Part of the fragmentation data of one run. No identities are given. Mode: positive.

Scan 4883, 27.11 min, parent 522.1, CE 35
345.1, 0.91
346.1, 1.00

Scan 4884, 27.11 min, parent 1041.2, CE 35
673.0, 0.58
965.0, 0.25
979.3, 1.00
1022.1, 0.27

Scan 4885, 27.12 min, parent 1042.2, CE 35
335.5, 0.06
507.5, 0.19
518.3, 0.05
684.5, 0.08
705.0, 0.19
756.3, 0.05
880.7, 0.07
881.4, 0.13
934.8, 0.35
941.8, 0.20
958.2, 0.85
998.0, 1.00

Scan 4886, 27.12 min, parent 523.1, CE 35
345.1, 0.63
346.1, 0.94
347.1, 1.00

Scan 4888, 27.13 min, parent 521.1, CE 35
345.1, 1.00

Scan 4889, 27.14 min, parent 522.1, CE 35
345.1, 0.44
346.1, 1.00

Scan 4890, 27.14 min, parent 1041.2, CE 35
331.9, 0.10
376.8, 0.19
580.1, 0.28
611.7, 0.25
648.5, 0.38
701.0, 1.00
705.1, 0.14
836.3, 0.78
881.5, 0.10
912.3, 0.08
946.6, 0.10
951.4, 0.23

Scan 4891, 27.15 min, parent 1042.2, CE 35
354.2, 0.05
575.2, 0.07
598.0, 0.05
686.6, 0.08
875.7, 0.04
936.8, 1.00
938.0, 0.09
946.9, 0.27
988.4, 0.48
990.7, 0.25
1010.3, 0.04
1014.2, 0.65
1015.7, 0.23
1019.2, 0.14
1022.9, 0.19
1027.2, 0.20

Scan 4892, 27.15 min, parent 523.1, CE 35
345.1, 0.50
346.1, 0.63
347.1, 1.00

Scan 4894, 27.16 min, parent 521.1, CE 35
345.1, 1.00

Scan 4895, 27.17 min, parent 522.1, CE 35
345.1, 0.50
346.0, 1.00

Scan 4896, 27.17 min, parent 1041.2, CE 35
613.4, 0.24
617.3, 0.34
687.3, 0.25
837.4, 0.84
865.4, 0.06
879.1, 0.29
979.3, 0.21
1016.2, 0.59
1016.8, 1.00
1019.4, 0.09
1020.1, 0.17
1021.8, 0.16
1023.2, 0.38

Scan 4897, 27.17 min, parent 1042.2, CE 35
564.2, 0.15
718.4, 0.29
783.2, 0.36
914.4, 0.24
919.1, 0.20
984.9, 0.29
994.0, 0.29
1004.5, 0.92
1013.9, 0.48
1022.3, 1.00

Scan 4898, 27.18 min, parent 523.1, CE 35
345.1, 0.63
346.2, 0.97
347.1, 1.00

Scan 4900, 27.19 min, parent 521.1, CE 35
345.0, 1.00

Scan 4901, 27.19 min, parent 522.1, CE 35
345.1, 0.46
346.1, 1.00

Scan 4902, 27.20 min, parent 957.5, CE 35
337.3, 0.18
572.3, 0.52
765.9, 0.94
793.5, 0.17
884.2, 1.00
939.5, 0.24

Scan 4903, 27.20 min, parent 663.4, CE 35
369.1, 0.12
413.4, 0.37
415.1, 0.10
440.9, 0.31
451.1, 0.11
469.1, 0.46
487.0, 0.66
498.9, 0.12
501.1, 0.10
546.1, 0.10
551.0, 0.09
554.2, 0.12
562.9, 0.10
574.3, 0.16
576.4, 0.09
591.2, 0.14
603.3, 0.16
607.4, 0.15
613.8, 0.11
616.9, 0.10
635.4, 0.14
645.4, 1.00

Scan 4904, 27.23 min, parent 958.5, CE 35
540.4, 0.17
774.6, 1.00

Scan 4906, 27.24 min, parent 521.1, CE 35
345.0, 1.00

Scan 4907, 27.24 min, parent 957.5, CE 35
569.6, 0.42
736.7, 0.51
875.6, 0.36
884.3, 1.00
899.5, 0.17
923.4, 0.09
934.0, 0.36

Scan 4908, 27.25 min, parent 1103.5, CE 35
392.5, 0.17
487.5, 0.30
505.1, 0.23
514.4, 0.30
607.8, 0.28
609.3, 0.27
638.5, 0.18
643.3, 0.17
648.3, 0.26
665.2, 0.55
666.2, 1.00
667.3, 0.25
774.2, 0.25
779.4, 0.24
836.4, 0.19
871.1, 0.20
875.4, 0.22
893.6, 0.22
971.9, 0.40
1020.3, 0.20
1084.4, 0.20
1085.6, 0.18

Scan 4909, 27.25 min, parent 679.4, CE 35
203.2, 0.27
359.1, 0.20
431.2, 0.11
457.2, 0.78
464.1, 0.25
485.3, 0.23
502.4, 0.40
503.1, 1.00
561.4, 0.22
580.7, 0.18
583.1, 0.52
611.1, 0.10
615.2, 0.19
616.6, 0.24
629.2, 0.17
632.3, 0.13
635.5, 0.11
643.5, 0.12
647.4, 0.76
656.7, 0.48
661.3, 0.64
664.2, 0.38

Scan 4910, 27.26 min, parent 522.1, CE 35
345.1, 0.38
346.1, 1.00

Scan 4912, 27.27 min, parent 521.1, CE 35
345.1, 1.00

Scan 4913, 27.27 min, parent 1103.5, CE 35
339.0, 0.17
340.8, 0.40
388.5, 0.11
486.2, 0.44
488.3, 0.13
534.9, 0.11
609.2, 0.11
647.4, 0.19
648.3, 0.17
649.5, 0.15
665.4, 0.34
666.3, 1.00
667.2, 0.55
748.3, 0.15
892.0, 0.39
893.3, 0.25
915.4, 0.14
971.8, 0.15
1045.4, 0.13
1066.2, 0.19
1084.8, 0.50
1085.7, 0.64

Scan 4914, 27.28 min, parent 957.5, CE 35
668.0, 0.86
782.4, 1.00
884.0, 0.77
893.3, 0.24
939.8, 0.54

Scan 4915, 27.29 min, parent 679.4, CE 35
235.2, 0.25
327.8, 0.57
393.0, 0.34
410.7, 0.18
413.2, 0.18
423.2, 0.32
439.1, 0.36
457.1, 0.88
490.3, 0.51
503.1, 0.61
517.2, 0.41
522.1, 0.25
524.1, 0.20
565.0, 0.35
581.7, 0.40
591.3, 0.43
615.2, 0.28
633.2, 1.00
646.9, 0.22
648.4, 0.45
660.7, 0.52
661.4, 0.54

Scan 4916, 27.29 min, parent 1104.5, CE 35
339.4, 0.13
356.7, 0.19
372.2, 0.14
486.6, 0.33
487.3, 0.48
609.2, 0.23
648.2, 0.16
649.1, 0.38
650.3, 0.11
665.4, 0.24
666.4, 0.47
667.1, 1.00
812.2, 0.38
875.6, 0.18
943.3, 0.19
972.4, 0.44
1001.0, 0.19
1076.5, 0.12
1080.1, 0.11
1080.8, 0.14
1085.8, 0.35
1086.6, 0.19

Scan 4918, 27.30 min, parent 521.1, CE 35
345.1, 1.00

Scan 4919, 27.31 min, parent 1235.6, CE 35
654.1, 0.22
783.6, 0.18
790.1, 0.08
1047.8, 0.14
1056.9, 1.00
1136.7, 0.30
1172.7, 0.18
1190.6, 0.15
1193.4, 0.13
1194.5, 0.15
1195.2, 0.18
1212.9, 0.58

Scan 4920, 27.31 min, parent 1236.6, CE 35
736.8, 0.24
743.8, 0.43
771.4, 0.46
1055.8, 0.24
1101.9, 0.25
1130.8, 0.69
1134.0, 0.67
1139.0, 0.50
1140.8, 0.36
1163.6, 0.74
1171.5, 0.73
1196.3, 0.88
1199.7, 0.06
1201.1, 1.00
1202.4, 0.69
1213.7, 0.40

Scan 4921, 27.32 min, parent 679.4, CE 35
322.8, 0.08
359.2, 0.30
423.0, 0.16
439.2, 0.66
456.9, 0.62
457.6, 0.20
467.4, 0.25
470.4, 0.09
502.7, 0.45
515.3, 0.15
517.3, 0.10
589.4, 0.11
599.2, 0.10
612.2, 0.08
614.8, 0.14
629.4, 0.09
633.0, 0.21
634.6, 0.09
642.8, 0.25
647.2, 1.00
660.9, 0.67
662.2, 0.10

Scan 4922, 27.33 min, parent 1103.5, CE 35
421.2, 0.20
485.3, 0.38
608.4, 0.16
647.6, 0.42
648.6, 0.69
649.6, 0.20
665.4, 0.35
666.2, 1.00
667.3, 0.24
712.8, 0.20
745.4, 0.23
747.4, 0.15
892.6, 0.18
893.4, 0.37
960.2, 0.19
971.8, 0.43
972.6, 0.29
990.1, 0.21
1045.4, 0.34
1074.7, 0.16
1084.3, 0.36
1085.8, 0.24

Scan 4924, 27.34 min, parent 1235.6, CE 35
487.5, 0.10
965.1, 0.56
1075.0, 0.30
1076.0, 0.23
1186.9, 1.00
1217.5, 0.75
1219.5, 0.55

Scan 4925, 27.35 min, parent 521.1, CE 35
345.1, 1.00

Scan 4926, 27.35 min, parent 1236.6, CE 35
746.6, 0.10
753.8, 0.06
759.9, 0.09
870.1, 0.12
937.2, 0.15
971.4, 0.11
1030.5, 0.12
1049.8, 0.03
1050.5, 0.06
1059.7, 1.00
1060.5, 0.07
1076.2, 0.19
1080.3, 0.13
1130.8, 0.53
1141.2, 0.17
1180.1, 0.11
1197.0, 0.15
1203.5, 0.19
1204.2, 0.29
1206.8, 0.03
1214.1, 0.12
1218.9, 0.05

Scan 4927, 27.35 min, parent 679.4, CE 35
359.1, 0.23
388.3, 0.24
423.3, 0.16
438.8, 0.26
439.4, 0.19
457.1, 1.00
486.2, 0.15
490.3, 0.22
503.1, 0.84
507.8, 0.21
510.8, 0.22
516.9, 0.21
537.2, 0.20
543.2, 0.17
598.4, 0.12
612.1, 0.14
615.3, 0.17
643.2, 0.12
647.1, 0.17
660.5, 0.45
661.4, 0.77
665.9, 0.23

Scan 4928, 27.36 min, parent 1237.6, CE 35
767.9, 1.00

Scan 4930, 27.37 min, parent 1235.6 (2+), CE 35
831.4, 0.17
849.5, 0.20
966.0, 0.30
1017.2, 0.17
1188.0, 1.00
1198.7, 0.50
1209.4, 0.57
1221.4, 0.71
1299.2, 0.84
1326.1, 0.41
1328.8, 0.15
1357.7, 0.07
1409.1, 0.94
1462.7, 0.19
1519.7, 0.59
1526.7, 0.26
1576.1, 0.29
1605.6, 0.21
1607.3, 0.24
1712.8, 0.05
1719.0, 0.33
1907.0, 0.45

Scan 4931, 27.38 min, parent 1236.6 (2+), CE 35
871.9, 0.23
1026.7, 0.32
1044.9, 0.20
1057.3, 0.92
1060.0, 1.00
1096.0, 0.15
1114.8, 0.19
1130.1, 0.14
1131.5, 0.14
1140.2, 0.16
1150.9, 0.18
1198.2, 0.41
1204.3, 0.68
1217.4, 0.11
1218.2, 0.21
1296.7, 0.15
1389.8, 0.18
1418.3, 0.22
1430.3, 0.16
1498.9, 0.20
1588.5, 0.41
1624.3, 0.22

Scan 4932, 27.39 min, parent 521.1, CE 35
345.1, 1.00

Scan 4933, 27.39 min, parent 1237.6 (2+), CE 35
857.5, 0.14
1036.4, 0.13
1182.3, 0.56
1201.3, 0.31
1217.8, 0.85
1218.6, 1.00
1345.7, 0.23

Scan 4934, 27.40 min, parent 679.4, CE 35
337.1, 0.18
359.2, 0.21
395.7, 0.13
439.1, 0.23
457.1, 0.43
466.5, 0.18
485.4, 0.27
494.3, 0.15
503.0, 0.16
516.2, 0.12
543.3, 0.10
615.2, 0.46
619.2, 0.11
625.2, 0.13
629.3, 0.14
633.0, 0.14
633.7, 0.12
635.2, 0.36
645.7, 0.17
647.2, 0.73
661.1, 1.00
667.5, 0.40

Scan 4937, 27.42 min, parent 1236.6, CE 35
371.3, 0.19
781.0, 0.06
853.5, 0.18
860.4, 0.28
902.1, 0.11
918.0, 0.07
962.6, 0.20
1027.5, 0.11
1031.1, 0.09
1054.3, 0.77
1059.6, 1.00
1066.7, 0.18
1120.8, 0.61
1128.6, 0.05
1141.3, 0.11
1175.9, 0.06
1189.2, 0.06
1195.7, 0.62
1198.1, 0.22
1202.3, 0.08
1207.4, 0.25
1220.8, 0.34

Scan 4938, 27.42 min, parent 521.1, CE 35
345.0, 1.00

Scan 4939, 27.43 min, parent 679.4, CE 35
227.4, 0.11
228.8, 0.15
359.1, 0.17
377.4, 0.27
405.4, 0.38
413.4, 0.12
439.1, 0.64
441.0, 0.18
457.1, 1.00
472.3, 0.27
502.8, 0.46
514.3, 0.15
522.3, 0.43
562.1, 0.42
597.0, 0.19
615.3, 0.25
629.2, 0.36
633.6, 0.19
647.2, 0.66
661.2, 0.74
662.4, 0.25
665.4, 0.20

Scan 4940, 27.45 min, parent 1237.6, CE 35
457.1, 0.07
705.3, 0.63
817.3, 0.10
842.5, 0.34
905.6, 0.11
913.3, 0.09
969.6, 0.52
1058.0, 1.00
1071.0, 0.84
1183.1, 0.91
1193.8, 0.62
1195.2, 0.83

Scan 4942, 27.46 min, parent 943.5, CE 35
424.4, 0.14
505.3, 0.39
704.2, 0.44
752.4, 0.47
766.5, 1.00

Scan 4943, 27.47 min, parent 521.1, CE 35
345.1, 1.00

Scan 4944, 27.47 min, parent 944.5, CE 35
558.9, 0.18
564.3, 0.05
635.3, 0.17
745.8, 0.08
786.6, 0.07
810.7, 0.10
871.0, 0.39
872.0, 1.00
926.6, 0.11

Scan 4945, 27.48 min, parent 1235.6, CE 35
554.4, 0.04
613.3, 0.13
1072.2, 0.23
1100.1, 0.09
1100.7, 0.26
1120.2, 0.16
1168.6, 0.03
1178.3, 0.05
1184.9, 0.05
1188.0, 0.98
1188.6, 0.34
1191.2, 0.40
1195.2, 0.40
1197.2, 0.08
1203.6, 0.07
1206.4, 1.00
1209.1, 0.23

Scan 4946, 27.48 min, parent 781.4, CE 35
384.9, 0.13
416.8, 0.14
558.3, 0.17
613.1, 0.11
613.9, 0.21
614.5, 0.07
626.4, 0.09
627.4, 1.00
655.1, 0.23
686.7, 0.15
692.8, 0.06
697.4, 0.09
706.9, 0.11
708.5, 0.08
732.9, 0.17
737.5, 0.07
738.5, 0.19
741.9, 0.08
753.9, 0.06
763.3, 0.15
764.4, 0.07
769.2, 0.47

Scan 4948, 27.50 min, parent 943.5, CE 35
569.2, 0.24
631.5, 0.60
763.3, 0.11
884.6, 1.00

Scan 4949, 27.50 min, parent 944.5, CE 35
537.3, 0.04
632.3, 0.14
677.5, 0.08
712.5, 0.11
768.4, 0.26
782.2, 0.11
799.1, 0.13
877.8, 1.00
881.8, 0.16
883.9, 0.20
886.8, 0.16

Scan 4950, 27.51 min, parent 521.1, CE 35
345.0, 1.00

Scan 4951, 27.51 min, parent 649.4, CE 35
289.1, 0.09
359.5, 0.13
396.3, 0.08
448.3, 0.17
455.3, 0.12
457.1, 0.14
494.6, 0.10
561.2, 0.19
566.6, 0.09
569.2, 0.14
585.1, 0.11
602.9, 0.19
605.2, 0.10
612.5, 0.10
613.3, 0.14
617.0, 0.10
631.3, 0.63
632.3, 0.42
633.8, 1.00
634.7, 0.15
635.5, 0.10
636.6, 0.22

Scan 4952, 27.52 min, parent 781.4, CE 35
567.5, 0.29
581.1, 0.28
605.3, 0.31
607.1, 0.23
619.4, 0.32
627.8, 1.00
628.9, 0.24
649.9, 0.50
699.9, 0.30
700.9, 0.69
715.1, 0.32
717.0, 0.37
720.5, 0.31
728.6, 0.56
729.2, 0.31
738.7, 0.38
745.1, 0.75
748.9, 0.27
752.8, 0.73
753.6, 0.24
757.7, 0.96
760.5, 0.48

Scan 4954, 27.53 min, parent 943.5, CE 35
805.1, 0.18
866.3, 0.36
902.7, 1.00
910.1, 0.21
917.6, 0.62

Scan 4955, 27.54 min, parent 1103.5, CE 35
330.6, 0.12
485.1, 0.11
486.4, 0.57
487.3, 0.22
488.0, 0.11
515.3, 0.19
537.2, 0.24
599.4, 0.21
608.4, 0.10
620.6, 0.16
648.1, 0.24
649.4, 0.11
665.4, 0.18
666.3, 1.00
667.2, 0.37
893.7, 0.65
894.4, 0.13
943.3, 0.18
971.2, 0.13
1045.3, 0.50
1074.5, 0.22
1085.7, 0.49

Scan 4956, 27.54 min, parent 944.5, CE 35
536.4, 0.10
555.4, 0.12
599.3, 0.09
787.3, 0.17
900.3, 0.46
913.2, 0.12
915.7, 0.81
922.3, 1.00

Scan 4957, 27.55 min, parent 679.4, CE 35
203.3, 0.16
207.2, 0.08
227.2, 0.09
411.1, 0.07
435.6, 0.13
439.3, 0.16
450.9, 0.08
457.1, 1.00
502.9, 0.37
522.2, 0.08
562.0, 0.13
591.2, 0.10
597.1, 0.09
599.5, 0.18
603.1, 0.11
615.2, 0.28
647.0, 0.15
649.3, 0.08
651.3, 0.13
661.0, 0.96
662.8, 0.07
666.9, 0.43

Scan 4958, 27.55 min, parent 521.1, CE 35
345.1, 1.00

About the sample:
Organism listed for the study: Spinacia oleracea
Mass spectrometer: LTQ-FT (Thermo Fisher Scientific)
Run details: organism: Spinacia oleracea; cultivar: Kurohaminstarland; tissue: leaf
Title: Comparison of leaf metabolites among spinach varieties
